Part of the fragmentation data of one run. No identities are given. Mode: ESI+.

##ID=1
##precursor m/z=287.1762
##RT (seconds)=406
"MZ","relative abundance [%]"
"105.037","100"
"118.926","25"
"154.948","23"
"172.955","19"
"159.082","18"
"136.938","16"
"145.103","15"
"161.135","15"
"107.094","14"
"101.068","14"
"122.059","14"
"133.070","14"
"228.145","14"
"210.971","13"

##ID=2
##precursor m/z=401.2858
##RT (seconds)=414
"MZ","relative abundance [%]"
"401.286","100"
"296.294","39"
"179.119","15"
"203.230","15"
"170.087","14"
"194.990","14"
"231.084","14"
"93.073","13"
"161.132","13"
"266.034","12"
"339.224","12"
"297.295","12"
"336.283","12"
"365.142","12"

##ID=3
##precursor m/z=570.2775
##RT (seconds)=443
"MZ","relative abundance [%]"
"483.242","100"
"465.235","47"
"570.280","32"
"484.245","24"
"466.236","17"
"467.239","14"
"341.311","14"
"472.355","14"
"124.944","14"
"279.208","12"
"137.132","12"
"124.046","11"
"184.077","11"
"142.951","11"

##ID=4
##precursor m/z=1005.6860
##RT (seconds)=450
"MZ","relative abundance [%]"
"524.371","100"
"525.373","41"
"546.350","33"
"526.375","19"
"104.113","17"
"547.354","12"
"184.073","8"
"546.443","6"
"339.081","5"
"465.317","5"
"620.331","5"
"525.497","5"
"478.270","5"
"543.340","5"

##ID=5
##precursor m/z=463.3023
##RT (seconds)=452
"MZ","relative abundance [%]"
"463.301","100"
"377.194","12"
"156.077","10"
"155.016","9"
"164.923","8"
"213.165","8"
"95.091","8"
"310.084","8"
"391.205","8"
"291.158","7"
"191.030","7"
"249.141","7"
"340.228","7"
"111.047","7"

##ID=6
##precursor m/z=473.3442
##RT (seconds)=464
"MZ","relative abundance [%]"
"473.345","100"
"121.108","6"
"236.168","6"
"97.072","4"
"280.808","4"
"211.061","4"
"175.108","4"
"214.147","4"
"163.208","4"
"95.094","3"
"257.047","3"
"402.383","3"
"193.060","3"
"108.022","3"

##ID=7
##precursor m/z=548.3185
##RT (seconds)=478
"MZ","relative abundance [%]"
"548.321","100"
"312.177","58"
"488.302","57"
"108.088","32"
"234.149","24"
"216.137","23"
"252.158","21"
"316.173","19"
"437.191","18"
"188.162","18"
"237.171","18"
"376.169","18"
"487.283","18"
"175.138","17"

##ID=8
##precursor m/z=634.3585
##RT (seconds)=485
"MZ","relative abundance [%]"
"634.361","100"
"574.342","22"
"335.257","22"
"462.211","19"
"164.933","18"
"278.183","17"
"338.199","17"
"514.311","16"
"388.259","15"
"632.377","15"
"232.173","14"
"260.203","14"
"359.250","12"
"247.213","12"

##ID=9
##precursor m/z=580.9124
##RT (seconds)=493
"MZ","relative abundance [%]"
"395.352","100"
"396.349","43"
"175.135","36"
"155.015","30"
"233.175","24"
"301.140","24"
"186.122","23"
"331.211","22"
"321.316","21"
"242.042","20"
"408.333","20"
"293.244","19"
"389.253","18"
"479.344","18"

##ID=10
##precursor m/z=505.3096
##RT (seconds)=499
"MZ","relative abundance [%]"
"505.310","100"
"404.218","18"
"419.206","17"
"379.159","16"
"311.285","15"
"191.109","15"
"357.235","14"
"125.059","14"
"213.803","13"
"230.151","13"
"111.116","13"
"134.074","13"
"334.339","13"
"385.153","13"

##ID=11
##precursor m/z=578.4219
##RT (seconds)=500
"MZ","relative abundance [%]"
"184.075","100"
"578.415","25"
"389.246","23"
"305.240","18"
"395.351","17"
"185.080","16"
"576.354","16"
"313.200","15"
"157.125","14"
"406.207","14"
"505.326","13"
"310.206","13"
"123.115","12"
"385.196","12"

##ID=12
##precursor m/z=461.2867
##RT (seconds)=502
"MZ","relative abundance [%]"
"461.288","100"
"145.020","14"
"262.175","14"
"223.037","13"
"135.122","13"
"201.133","13"
"207.080","13"
"345.068","13"
"400.317","13"
"371.170","12"
"81.073","12"
"140.067","12"
"166.101","12"
"293.204","12"

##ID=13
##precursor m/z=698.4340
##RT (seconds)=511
"MZ","relative abundance [%]"
"698.435","100"
"638.408","25"
"579.382","16"
"207.105","14"
"367.245","14"
"365.264","14"
"420.236","13"
"164.929","12"
"696.415","12"
"353.284","11"
"694.397","11"
"277.105","11"
"153.814","11"
"448.402","11"

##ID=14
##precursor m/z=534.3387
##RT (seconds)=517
"MZ","relative abundance [%]"
"534.337","100"
"422.215","35"
"423.217","17"
"278.172","7"
"222.107","6"
"366.154","6"
"424.218","6"
"419.234","6"
"478.291","5"
"422.262","5"
"497.274","5"
"223.115","5"
"338.192","5"
"93.074","4"

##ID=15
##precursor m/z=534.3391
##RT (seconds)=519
"MZ","relative abundance [%]"
"534.340","100"
"422.216","31"
"363.173","10"
"222.109","9"
"423.212","6"
"479.277","6"
"366.153","6"
"497.284","5"
"308.106","4"
"251.047","4"
"223.123","4"
"478.286","4"
"419.264","4"
"364.173","4"

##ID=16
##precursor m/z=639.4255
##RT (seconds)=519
"MZ","relative abundance [%]"
"219.175","100"
"583.367","34"
"220.178","20"
"639.427","18"
"333.250","17"
"357.277","16"
"178.176","15"
"319.308","15"
"478.335","15"
"279.187","15"
"421.254","15"
"533.291","15"
"334.147","14"
"394.240","14"

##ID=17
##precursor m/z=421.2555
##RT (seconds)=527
"MZ","relative abundance [%]"
"171.140","100"
"421.256","99"
"171.070","91"
"153.057","78"
"361.231","64"
"172.139","62"
"125.006","56"
"227.121","52"
"155.061","50"
"205.108","44"
"218.110","44"
"419.263","44"
"135.015","42"
"236.131","42"

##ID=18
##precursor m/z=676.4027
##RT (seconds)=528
"MZ","relative abundance [%]"
"676.399","100"
"306.170","29"
"617.385","21"
"260.168","21"
"616.378","17"
"373.278","14"
"321.190","13"
"325.281","13"
"336.177","13"
"307.184","12"
"288.161","12"
"329.245","10"
"497.270","10"
"674.368","10"

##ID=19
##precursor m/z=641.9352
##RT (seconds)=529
"MZ","relative abundance [%]"
"641.935","100"
"186.126","81"
"215.145","64"
"117.095","50"
"331.206","41"
"447.282","39"
"563.385","37"
"157.107","36"
"505.328","36"
"506.337","33"
"389.251","31"
"233.170","29"
"177.119","25"
"331.731","23"

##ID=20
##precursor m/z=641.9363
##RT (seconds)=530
"MZ","relative abundance [%]"
"186.125","100"
"233.179","95"
"389.247","85"
"215.148","80"
"505.334","68"
"487.326","66"
"157.109","65"
"447.292","59"
"302.207","58"
"641.936","55"
"563.372","51"
"117.099","48"
"504.330","41"
"175.138","40"

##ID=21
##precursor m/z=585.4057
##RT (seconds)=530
"MZ","relative abundance [%]"
"280.154","100"
"354.226","72"
"336.217","47"
"421.259","47"
"242.104","39"
"281.156","37"
"262.142","31"
"234.153","30"
"216.141","29"
"414.247","29"
"235.160","28"
"355.224","26"
"263.146","26"
"202.099","23"

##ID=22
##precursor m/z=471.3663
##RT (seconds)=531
"MZ","relative abundance [%]"
"471.366","100"
"165.116","17"
"96.098","10"
"99.124","10"
"142.954","10"
"121.010","9"
"469.318","9"
"351.255","9"
"393.041","8"
"462.891","8"
"124.090","8"
"342.296","8"
"451.180","8"
"178.145","8"

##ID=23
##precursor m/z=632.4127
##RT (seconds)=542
"MZ","relative abundance [%]"
"632.411","100"
"520.285","19"
"572.393","17"
"460.270","11"
"348.141","9"
"629.405","8"
"461.268","7"
"311.109","7"
"464.264","7"
"521.288","6"
"408.164","6"
"387.152","6"
"209.081","6"
"552.334","6"

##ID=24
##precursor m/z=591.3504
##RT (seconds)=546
"MZ","relative abundance [%]"
"591.354","100"
"322.166","43"
"281.140","36"
"263.131","34"
"531.328","27"
"235.136","26"
"81.073","21"
"217.120","21"
"286.153","17"
"481.297","17"
"291.225","17"
"479.228","16"
"529.360","15"
"176.960","15"

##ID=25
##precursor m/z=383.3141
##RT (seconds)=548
"MZ","relative abundance [%]"
"383.316","100"
"97.108","9"
"119.089","9"
"310.116","8"
"295.158","8"
"201.038","8"
"129.073","7"
"252.125","7"
"342.197","7"
"83.060","7"
"113.101","7"
"125.102","7"
"331.186","7"
"135.122","6"

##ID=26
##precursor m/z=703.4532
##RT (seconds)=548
"MZ","relative abundance [%]"
"703.449","100"
"643.431","26"
"701.383","24"
"339.291","23"
"377.307","21"
"339.174","19"
"583.417","17"
"230.992","16"
"164.937","15"
"352.276","15"
"361.267","15"
"181.134","14"
"185.123","14"
"283.098","14"

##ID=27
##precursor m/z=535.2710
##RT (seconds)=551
"MZ","relative abundance [%]"
"535.270","100"
"447.219","14"
"507.271","11"
"508.279","8"
"435.255","8"
"434.240","7"
"423.199","4"
"448.225","4"
"506.225","4"
"517.265","3"
"461.235","3"
"533.341","3"
"436.263","3"
"533.443","3"

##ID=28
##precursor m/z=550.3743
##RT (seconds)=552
"MZ","relative abundance [%]"
"322.167","100"
"276.161","65"
"378.231","62"
"304.155","41"
"550.368","32"
"490.350","32"
"323.169","27"
"277.163","25"
"235.132","23"
"360.217","21"
"379.246","21"
"190.126","18"
"262.145","18"
"189.130","16"

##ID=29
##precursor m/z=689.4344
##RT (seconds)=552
"MZ","relative abundance [%]"
"689.435","100"
"629.413","54"
"630.421","35"
"607.439","32"
"267.122","31"
"383.225","28"
"281.138","22"
"435.283","21"
"221.121","20"
"337.201","14"
"361.215","12"
"338.204","12"
"403.329","11"
"577.507","11"

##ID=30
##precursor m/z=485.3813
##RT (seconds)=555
"MZ","relative abundance [%]"
"485.383","100"
"147.114","5"
"220.040","5"
"183.043","5"
"278.229","5"
"350.264","5"
"353.201","5"
"375.325","5"
"223.099","5"
"98.987","4"
"111.083","4"
"167.106","4"
"310.189","4"
"379.244","4"

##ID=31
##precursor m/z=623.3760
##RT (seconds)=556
"MZ","relative abundance [%]"
"623.376","100"
"239.089","28"
"522.404","24"
"621.362","18"
"288.126","18"
"298.167","17"
"511.259","17"
"221.077","17"
"164.930","16"
"280.157","16"
"421.255","15"
"511.358","13"
"195.102","13"
"312.154","12"

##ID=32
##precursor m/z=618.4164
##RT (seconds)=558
"MZ","relative abundance [%]"
"557.392","100"
"618.412","48"
"558.392","33"
"221.079","29"
"311.163","27"
"239.094","23"
"505.294","21"
"293.164","21"
"223.146","20"
"319.152","19"
"164.101","19"
"424.284","19"
"616.381","19"
"269.149","18"

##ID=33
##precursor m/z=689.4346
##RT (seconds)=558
"MZ","relative abundance [%]"
"689.429","100"
"629.409","66"
"407.276","62"
"607.440","58"
"630.419","46"
"117.095","39"
"505.340","36"
"447.295","31"
"233.174","30"
"435.281","26"
"305.179","25"
"371.177","24"
"686.421","23"
"367.266","23"

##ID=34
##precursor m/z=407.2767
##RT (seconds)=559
"MZ","relative abundance [%]"
"295.151","100"
"407.275","69"
"183.027","42"
"296.149","20"
"121.106","11"
"184.099","10"
"306.280","10"
"145.103","10"
"123.126","9"
"111.118","9"
"132.082","9"
"209.018","9"
"296.775","9"
"405.171","9"

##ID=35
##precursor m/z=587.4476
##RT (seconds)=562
"MZ","relative abundance [%]"
"587.451","100"
"284.109","18"
"302.217","15"
"208.094","13"
"163.834","12"
"245.117","12"
"585.373","12"
"230.113","12"
"317.206","12"
"135.004","11"
"136.110","11"
"344.175","11"
"456.234","11"
"208.057","11"

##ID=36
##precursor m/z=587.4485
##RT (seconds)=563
"MZ","relative abundance [%]"
"587.448","100"
"238.111","8"
"370.255","8"
"237.144","6"
"355.195","6"
"199.106","6"
"95.089","6"
"486.273","6"
"164.098","5"
"81.075","5"
"390.066","5"
"478.250","5"
"351.164","5"
"573.415","5"

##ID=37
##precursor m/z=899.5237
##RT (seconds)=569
"MZ","relative abundance [%]"
"899.526","100"
"598.237","42"
"897.501","40"
"895.502","32"
"544.283","24"
"535.389","19"
"692.351","19"
"247.080","19"
"896.510","18"
"402.744","18"
"589.365","18"
"655.294","18"
"543.301","18"
"259.131","17"

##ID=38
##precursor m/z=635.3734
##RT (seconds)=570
"MZ","relative abundance [%]"
"632.411","100"
"635.378","90"
"209.082","80"
"633.416","66"
"211.100","53"
"269.100","39"
"253.102","36"
"251.094","34"
"575.358","32"
"632.504","29"
"210.089","29"
"325.168","26"
"460.270","24"
"521.280","22"

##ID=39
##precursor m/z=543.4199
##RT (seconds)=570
"MZ","relative abundance [%]"
"543.419","100"
"207.069","16"
"179.071","11"
"434.251","11"
"355.219","10"
"342.254","10"
"240.120","10"
"258.137","9"
"227.083","9"
"166.133","9"
"243.081","9"
"97.107","9"
"498.307","9"
"367.097","8"

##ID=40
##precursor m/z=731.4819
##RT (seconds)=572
"MZ","relative abundance [%]"
"184.078","100"
"731.483","93"
"671.446","25"
"671.484","24"
"729.569","21"
"649.465","21"
"728.998","21"
"336.204","18"
"729.490","18"
"239.135","17"
"626.330","17"
"672.579","17"
"619.350","17"
"185.079","17"

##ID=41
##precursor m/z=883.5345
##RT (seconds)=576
"MZ","relative abundance [%]"
"883.536","100"
"638.304","16"
"551.362","12"
"184.073","10"
"471.238","10"
"640.429","9"
"583.355","9"
"472.242","8"
"583.241","8"
"547.385","8"
"549.336","8"
"528.294","8"
"415.172","7"
"676.341","7"

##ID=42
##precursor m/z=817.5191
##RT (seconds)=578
"MZ","relative abundance [%]"
"184.075","100"
"465.315","57"
"392.214","34"
"735.515","24"
"387.233","22"
"623.393","20"
"815.478","19"
"547.376","17"
"181.096","17"
"632.401","17"
"815.552","17"
"463.308","16"
"505.342","16"
"758.492","16"

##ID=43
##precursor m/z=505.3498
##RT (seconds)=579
"MZ","relative abundance [%]"
"505.347","100"
"503.333","40"
"393.219","24"
"503.377","21"
"394.238","16"
"308.224","14"
"174.079","14"
"281.105","13"
"457.396","13"
"165.957","13"
"187.113","13"
"460.378","12"
"365.264","12"
"392.295","12"

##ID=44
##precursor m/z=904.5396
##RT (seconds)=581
"MZ","relative abundance [%]"
"904.543","100"
"472.194","20"
"591.403","17"
"845.530","17"
"549.345","15"
"902.528","14"
"597.437","14"
"843.487","13"
"246.153","13"
"605.400","13"
"249.191","13"
"193.176","12"
"484.336","12"
"590.417","12"

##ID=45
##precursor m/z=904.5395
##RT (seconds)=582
"MZ","relative abundance [%]"
"904.539","100"
"549.328","29"
"581.391","18"
"528.176","16"
"183.067","12"
"104.114","12"
"418.232","12"
"358.201","12"
"477.236","12"
"477.291","12"
"150.117","11"
"563.359","11"
"601.350","11"
"259.167","11"

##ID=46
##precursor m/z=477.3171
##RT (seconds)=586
"MZ","relative abundance [%]"
"477.315","100"
"365.192","31"
"153.055","18"
"311.295","10"
"475.384","10"
"97.074","8"
"366.198","7"
"432.351","7"
"152.085","6"
"216.146","6"
"183.104","6"
"417.287","6"
"277.887","6"
"399.372","5"

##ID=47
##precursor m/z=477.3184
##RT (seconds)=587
"MZ","relative abundance [%]"
"477.320","100"
"153.057","49"
"365.192","49"
"154.061","11"
"311.290","10"
"475.372","9"
"305.168","9"
"417.298","9"
"438.279","8"
"366.194","8"
"367.203","8"
"209.114","8"
"123.124","7"
"253.068","7"

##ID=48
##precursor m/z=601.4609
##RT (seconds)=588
"MZ","relative abundance [%]"
"601.465","100"
"543.443","8"
"381.204","6"
"105.096","6"
"124.090","6"
"389.336","6"
"515.371","6"
"262.193","5"
"233.108","5"
"155.114","5"
"139.080","5"
"147.085","5"
"170.206","5"
"422.305","5"

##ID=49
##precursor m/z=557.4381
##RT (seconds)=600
"MZ","relative abundance [%]"
"557.440","100"
"555.419","10"
"236.127","9"
"448.265","6"
"274.105","5"
"386.235","5"
"446.253","5"
"447.240","4"
"331.165","4"
"443.290","4"
"499.358","4"
"500.379","4"
"518.825","4"
"234.108","4"

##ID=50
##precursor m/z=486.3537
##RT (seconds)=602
"MZ","relative abundance [%]"
"486.356","100"
"374.230","78"
"375.236","24"
"109.105","13"
"149.102","13"
"258.792","12"
"265.179","12"
"97.107","12"
"150.994","11"
"262.106","11"
"209.083","11"
"139.115","10"
"179.185","10"
"374.281","10"

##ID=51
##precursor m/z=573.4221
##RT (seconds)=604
"MZ","relative abundance [%]"
"573.424","100"
"461.296","26"
"331.233","16"
"248.086","13"
"247.105","12"
"359.231","11"
"177.091","9"
"241.071","9"
"207.096","7"
"169.053","7"
"223.062","7"
"462.299","7"
"460.261","6"
"219.116","6"

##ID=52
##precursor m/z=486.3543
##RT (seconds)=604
"MZ","relative abundance [%]"
"486.356","100"
"374.230","34"
"181.085","19"
"179.092","15"
"321.135","14"
"230.140","14"
"172.872","14"
"262.106","13"
"163.081","13"
"189.032","13"
"295.136","12"
"164.934","12"
"95.087","12"
"106.076","12"

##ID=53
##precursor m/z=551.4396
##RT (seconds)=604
"MZ","relative abundance [%]"
"355.257","100"
"225.125","76"
"243.134","64"
"151.122","44"
"551.439","41"
"467.383","37"
"439.315","31"
"337.251","27"
"226.125","26"
"197.128","25"
"338.250","22"
"179.120","22"
"393.304","19"
"211.060","17"

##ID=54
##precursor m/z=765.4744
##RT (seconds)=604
"MZ","relative abundance [%]"
"765.476","100"
"184.075","46"
"763.457","23"
"283.114","17"
"219.100","17"
"318.169","16"
"265.111","15"
"375.319","14"
"705.450","14"
"551.360","14"
"704.477","13"
"552.365","13"
"261.122","12"
"399.200","12"

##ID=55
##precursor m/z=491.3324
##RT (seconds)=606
"MZ","relative abundance [%]"
"491.332","100"
"489.391","32"
"379.210","24"
"119.090","14"
"161.155","12"
"198.990","12"
"391.357","11"
"291.161","11"
"321.118","11"
"214.120","11"
"233.086","10"
"74.951","10"
"377.159","10"
"173.131","10"

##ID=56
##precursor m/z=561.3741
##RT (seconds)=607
"MZ","relative abundance [%]"
"561.376","100"
"237.113","33"
"449.247","27"
"447.310","23"
"559.433","18"
"559.384","16"
"471.407","15"
"447.232","15"
"290.215","14"
"389.223","14"
"559.452","14"
"82.963","13"
"258.169","13"
"305.241","13"

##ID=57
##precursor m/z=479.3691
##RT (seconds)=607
"MZ","relative abundance [%]"
"479.365","100"
"197.122","19"
"348.177","14"
"292.120","14"
"413.272","13"
"286.138","12"
"109.074","11"
"236.058","10"
"432.309","10"
"239.093","10"
"459.375","10"
"137.129","10"
"305.233","10"
"331.191","10"

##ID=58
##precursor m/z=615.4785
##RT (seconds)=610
"MZ","relative abundance [%]"
"615.480","100"
"613.435","19"
"613.523","14"
"613.554","14"
"293.159","14"
"109.105","13"
"583.424","13"
"278.175","13"
"172.123","12"
"325.267","12"
"507.320","11"
"181.084","11"
"191.148","11"
"264.066","11"

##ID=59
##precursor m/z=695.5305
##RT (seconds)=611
"MZ","relative abundance [%]"
"692.473","100"
"693.468","30"
"80.953","25"
"632.446","24"
"321.126","19"
"283.276","18"
"689.718","18"
"307.185","17"
"445.240","15"
"634.462","14"
"692.537","14"
"232.138","14"
"580.331","14"
"261.274","14"

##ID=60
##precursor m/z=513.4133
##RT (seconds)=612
"MZ","relative abundance [%]"
"513.413","100"
"181.083","3"
"449.393","3"
"319.017","3"
"201.965","2"
"255.116","2"
"243.156","2"
"511.419","2"
"457.321","2"
"483.506","2"
"155.069","2"
"215.111","2"
"357.352","2"
"401.383","2"

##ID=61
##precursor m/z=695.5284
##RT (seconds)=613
"MZ","relative abundance [%]"
"692.456","100"
"693.462","40"
"610.457","18"
"691.452","18"
"550.446","16"
"635.449","16"
"231.141","16"
"432.234","16"
"520.304","16"
"632.445","15"
"224.022","15"
"445.275","15"
"303.201","15"
"124.097","14"

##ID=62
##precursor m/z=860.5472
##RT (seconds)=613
"MZ","relative abundance [%]"
"860.548","100"
"527.291","21"
"858.525","14"
"582.238","13"
"471.235","13"
"378.205","8"
"801.512","8"
"415.176","7"
"591.392","7"
"435.265","6"
"316.185","6"
"429.037","6"
"239.157","6"
"321.136","6"

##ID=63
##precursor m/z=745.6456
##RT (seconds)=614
"MZ","relative abundance [%]"
"745.644","100"
"685.612","50"
"709.520","31"
"686.611","18"
"663.627","15"
"184.110","14"
"664.636","14"
"491.447","10"
"574.491","10"
"741.635","8"
"743.724","8"
"191.065","8"
"244.207","8"
"150.059","8"

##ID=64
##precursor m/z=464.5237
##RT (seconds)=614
"MZ","relative abundance [%]"
"195.164","100"
"133.115","49"
"89.080","28"
"151.128","22"
"266.165","15"
"109.098","14"
"107.100","13"
"447.514","13"
"421.879","13"
"85.121","13"
"123.144","12"
"137.087","12"
"152.134","12"
"53.996","12"

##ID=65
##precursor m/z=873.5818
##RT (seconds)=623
"MZ","relative abundance [%]"
"873.575","100"
"813.557","33"
"200.125","21"
"791.592","16"
"124.093","16"
"792.576","15"
"814.568","14"
"213.116","11"
"413.241","10"
"619.433","10"
"325.186","9"
"321.190","9"
"326.197","9"
"382.214","9"

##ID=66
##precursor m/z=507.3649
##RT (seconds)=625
"MZ","relative abundance [%]"
"507.364","100"
"505.346","32"
"505.384","16"
"395.240","15"
"212.075","13"
"265.260","12"
"147.044","12"
"152.086","11"
"387.893","11"
"393.225","11"
"222.156","10"
"124.088","10"
"349.229","10"
"505.280","10"

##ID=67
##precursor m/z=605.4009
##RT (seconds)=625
"MZ","relative abundance [%]"
"605.400","100"
"493.280","22"
"602.435","19"
"603.444","17"
"279.201","11"
"261.183","10"
"282.313","10"
"421.247","9"
"363.262","9"
"494.281","9"
"308.141","8"
"251.139","8"
"281.134","8"
"437.216","8"

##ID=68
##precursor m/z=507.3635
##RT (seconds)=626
"MZ","relative abundance [%]"
"507.362","100"
"395.239","19"
"505.375","17"
"109.107","12"
"203.190","9"
"504.397","9"
"135.123","9"
"163.075","8"
"158.961","8"
"199.164","8"
"218.079","8"
"147.085","7"
"432.417","7"
"291.231","7"

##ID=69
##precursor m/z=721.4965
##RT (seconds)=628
"MZ","relative abundance [%]"
"663.453","100"
"661.449","85"
"718.816","82"
"685.432","76"
"719.470","75"
"608.393","72"
"223.140","69"
"211.143","67"
"251.168","66"
"261.067","64"
"327.278","63"
"285.151","62"
"520.618","62"
"487.295","61"

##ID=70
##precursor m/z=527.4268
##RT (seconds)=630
"MZ","relative abundance [%]"
"527.426","100"
"525.409","11"
"193.007","11"
"123.124","10"
"508.422","10"
"238.034","10"
"194.213","9"
"210.160","9"
"469.362","9"
"325.138","9"
"322.184","9"
"162.123","8"
"159.971","8"
"240.137","8"

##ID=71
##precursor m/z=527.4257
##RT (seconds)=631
"MZ","relative abundance [%]"
"527.425","100"
"184.984","6"
"525.293","5"
"167.108","5"
"446.879","5"
"89.070","4"
"207.153","4"
"332.038","4"
"125.086","4"
"159.119","4"
"191.147","4"
"227.208","4"
"363.248","4"
"221.087","4"

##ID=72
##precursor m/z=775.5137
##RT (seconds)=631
"MZ","relative abundance [%]"
"775.511","100"
"772.490","70"
"773.503","62"
"334.160","45"
"675.625","27"
"332.147","25"
"333.149","25"
"110.072","25"
"271.197","23"
"186.097","23"
"718.481","21"
"111.095","21"
"289.152","21"
"773.868","20"

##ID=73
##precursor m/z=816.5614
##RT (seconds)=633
"MZ","relative abundance [%]"
"816.556","100"
"814.538","39"
"363.171","30"
"535.269","23"
"184.074","19"
"186.126","16"
"447.279","16"
"813.566","15"
"752.503","15"
"255.156","15"
"259.093","14"
"558.978","14"
"103.956","14"
"133.091","13"

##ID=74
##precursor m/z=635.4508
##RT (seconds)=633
"MZ","relative abundance [%]"
"635.452","100"
"633.439","43"
"523.325","21"
"524.333","12"
"521.309","12"
"409.184","8"
"505.312","7"
"411.193","6"
"522.316","6"
"525.322","6"
"241.075","5"
"418.260","5"
"257.854","5"
"506.323","5"

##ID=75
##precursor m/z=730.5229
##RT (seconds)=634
"MZ","relative abundance [%]"
"686.441","100"
"730.525","37"
"685.439","37"
"687.446","19"
"184.077","10"
"604.449","7"
"206.089","7"
"292.160","7"
"685.290","6"
"686.527","6"
"279.080","6"
"212.125","6"
"257.108","6"
"673.513","6"

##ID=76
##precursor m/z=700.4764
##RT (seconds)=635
"MZ","relative abundance [%]"
"700.475","100"
"698.510","53"
"697.508","24"
"320.150","23"
"285.096","22"
"588.348","15"
"589.348","14"
"585.431","14"
"313.105","13"
"223.068","13"
"265.078","13"
"138.072","13"
"265.102","13"
"324.229","13"

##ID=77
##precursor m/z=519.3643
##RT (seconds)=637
"MZ","relative abundance [%]"
"519.364","100"
"407.238","47"
"517.418","21"
"408.237","15"
"517.409","13"
"295.111","9"
"291.011","9"
"207.186","8"
"196.112","8"
"133.090","7"
"138.062","7"
"361.686","7"
"406.977","7"
"165.084","7"

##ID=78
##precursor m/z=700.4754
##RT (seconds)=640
"MZ","relative abundance [%]"
"700.477","100"
"124.087","46"
"640.456","44"
"313.101","38"
"588.354","33"
"697.568","28"
"335.223","28"
"294.216","25"
"590.375","25"
"190.906","25"
"276.196","24"
"295.184","23"
"466.364","23"
"512.356","23"

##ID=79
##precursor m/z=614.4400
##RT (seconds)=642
"MZ","relative abundance [%]"
"614.440","100"
"502.312","38"
"390.190","31"
"569.445","21"
"164.923","20"
"305.224","17"
"124.083","16"
"592.280","16"
"179.034","16"
"184.070","15"
"283.112","15"
"95.089","15"
"299.263","15"
"446.235","15"

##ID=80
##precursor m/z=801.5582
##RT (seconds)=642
"MZ","relative abundance [%]"
"801.566","100"
"138.105","34"
"741.528","34"
"184.076","26"
"798.526","24"
"433.371","23"
"742.520","23"
"588.378","22"
"524.357","21"
"373.198","21"
"742.565","20"
"309.126","20"
"136.089","20"
"633.427","19"

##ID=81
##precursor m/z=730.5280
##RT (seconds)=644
"MZ","relative abundance [%]"
"686.438","100"
"685.433","66"
"730.526","50"
"687.441","32"
"728.506","22"
"624.479","22"
"727.517","20"
"688.449","20"
"392.259","19"
"405.266","15"
"643.387","13"
"150.997","13"
"727.471","13"
"241.022","13"

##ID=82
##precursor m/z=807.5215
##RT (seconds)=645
"MZ","relative abundance [%]"
"807.519","100"
"367.199","33"
"477.325","33"
"805.506","29"
"311.112","29"
"285.144","23"
"378.168","22"
"309.102","22"
"417.386","22"
"374.165","21"
"123.066","21"
"193.128","20"
"279.164","20"
"115.051","19"

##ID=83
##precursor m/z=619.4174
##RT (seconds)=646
"MZ","relative abundance [%]"
"619.418","100"
"507.290","21"
"309.206","16"
"538.444","15"
"426.327","14"
"227.092","13"
"483.370","13"
"617.455","13"
"127.041","12"
"184.894","12"
"539.451","12"
"282.102","12"
"396.194","12"
"177.145","11"

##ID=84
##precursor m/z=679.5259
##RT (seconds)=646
"MZ","relative abundance [%]"
"391.260","100"
"607.394","64"
"392.262","51"
"551.330","45"
"679.531","39"
"495.264","39"
"521.390","38"
"409.269","31"
"496.272","30"
"663.458","26"
"608.396","23"
"164.924","22"
"664.460","22"
"465.327","22"

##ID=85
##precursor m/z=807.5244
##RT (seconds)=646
"MZ","relative abundance [%]"
"807.520","100"
"805.499","27"
"311.112","20"
"305.170","18"
"745.505","17"
"323.151","17"
"144.114","17"
"738.531","16"
"747.491","16"
"417.199","16"
"803.540","16"
"293.094","15"
"379.215","15"
"705.531","14"

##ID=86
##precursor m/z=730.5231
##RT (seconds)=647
"MZ","relative abundance [%]"
"730.522","100"
"686.437","56"
"685.430","34"
"687.450","30"
"728.513","23"
"184.072","15"
"309.140","13"
"727.530","12"
"686.583","11"
"147.124","11"
"685.508","11"
"673.472","11"
"727.620","11"
"234.193","10"

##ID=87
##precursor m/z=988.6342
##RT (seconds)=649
"MZ","relative abundance [%]"
"988.640","100"
"986.634","41"
"321.173","18"
"685.440","16"
"820.571","16"
"926.602","15"
"137.060","14"
"908.639","14"
"506.272","14"
"565.285","14"
"377.272","13"
"626.364","13"
"295.110","12"
"386.197","12"

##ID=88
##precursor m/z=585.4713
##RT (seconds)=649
"MZ","relative abundance [%]"
"585.472","100"
"124.092","11"
"317.380","11"
"95.091","10"
"235.207","10"
"425.166","10"
"254.292","9"
"387.115","9"
"507.505","9"
"190.909","9"
"219.091","9"
"211.058","9"
"249.104","9"
"285.169","9"

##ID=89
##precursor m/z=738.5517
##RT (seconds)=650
"MZ","relative abundance [%]"
"738.551","100"
"164.930","8"
"184.080","8"
"575.455","6"
"531.394","6"
"570.345","5"
"318.142","5"
"333.277","5"
"348.255","5"
"358.177","5"
"417.107","5"
"670.339","5"
"348.178","5"
"339.137","5"

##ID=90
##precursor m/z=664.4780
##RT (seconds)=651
"MZ","relative abundance [%]"
"664.483","100"
"552.357","86"
"553.355","35"
"440.227","32"
"334.207","27"
"661.431","25"
"380.209","24"
"662.491","23"
"216.140","19"
"510.333","18"
"607.396","18"
"492.335","17"
"425.317","16"
"441.234","15"

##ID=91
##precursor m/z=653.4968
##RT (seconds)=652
"MZ","relative abundance [%]"
"653.499","100"
"651.477","16"
"579.328","15"
"264.269","14"
"242.119","14"
"469.330","14"
"328.320","14"
"132.105","14"
"434.340","14"
"584.358","14"
"288.110","13"
"415.119","13"
"331.189","12"
"549.634","12"

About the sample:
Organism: Mus musculus
Mass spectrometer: maXis
Method: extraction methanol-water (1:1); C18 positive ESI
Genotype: germ free
Extract: methanol-water (1:1)
Health: healthy
Sex: female
Study: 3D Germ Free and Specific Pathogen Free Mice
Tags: mouse
Accession: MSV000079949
